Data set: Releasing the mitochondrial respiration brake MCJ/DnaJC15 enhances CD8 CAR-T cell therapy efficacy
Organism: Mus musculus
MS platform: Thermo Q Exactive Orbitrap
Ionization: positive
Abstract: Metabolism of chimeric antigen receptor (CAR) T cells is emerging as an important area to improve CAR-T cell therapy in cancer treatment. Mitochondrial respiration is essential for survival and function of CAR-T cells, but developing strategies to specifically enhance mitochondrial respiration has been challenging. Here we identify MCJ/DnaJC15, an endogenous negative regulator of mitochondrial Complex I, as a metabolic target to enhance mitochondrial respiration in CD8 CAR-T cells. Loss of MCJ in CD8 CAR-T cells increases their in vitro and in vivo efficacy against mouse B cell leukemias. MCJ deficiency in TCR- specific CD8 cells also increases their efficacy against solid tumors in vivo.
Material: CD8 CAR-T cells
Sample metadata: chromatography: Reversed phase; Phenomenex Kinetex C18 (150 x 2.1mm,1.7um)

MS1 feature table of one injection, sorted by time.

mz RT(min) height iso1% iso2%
193.159 2.08 1.2e5 - -
397.325 2.08 1.2e5 - -
632.354 2.08 1.2e5 - -
398.340 2.08 9.5e4 - -
706.430 2.08 8.9e4 - -
245.117 2.08 8.7e4 - -
407.346 2.08 7.9e4 - -
546.346 2.08 7.3e4 - -
710.423 2.08 6.4e4 - -
828.603 2.08 6.1e4 - -
86.840 2.08 5.9e4 - -
862.544 2.08 5.4e4 - -
255.159 2.09 1.7e5 - -
624.388 2.09 1.5e5 - -
706.539 2.09 1.2e5 48 -
157.122 2.09 1.2e5 - -
835.589 2.09 1.1e5 - -
282.910 2.09 9.9e4 - -
191.164 2.09 9.3e4 - -
680.414 2.09 8.5e4 - -
399.764 2.09 7.3e4 - -
366.249 2.09 6.6e4 - -
678.507 2.09 5.8e4 - -
389.727 2.09 5.6e4 - -
720.445 2.09 5.6e4 - -
797.552 2.09 2.8e5 - -
805.558 2.09 2.3e5 - -
213.142 2.09 1.8e5 - -
675.544 2.09 1.3e5 - -
414.300 2.09 1.2e5 - -
700.528 2.09 1.2e5 48 -
767.578 2.09 8.0e4 - -
135.081 2.09 6.0e4 - -
592.397 2.09 5.9e4 - -
352.197 2.09 5.7e4 - -
894.534 2.09 5.4e4 - -
185.154 2.09 5.3e4 - -
244.191 2.09 5.2e4 - -
481.312 2.09 5.0e4 - -
761.589 2.10 6.5e5 - -
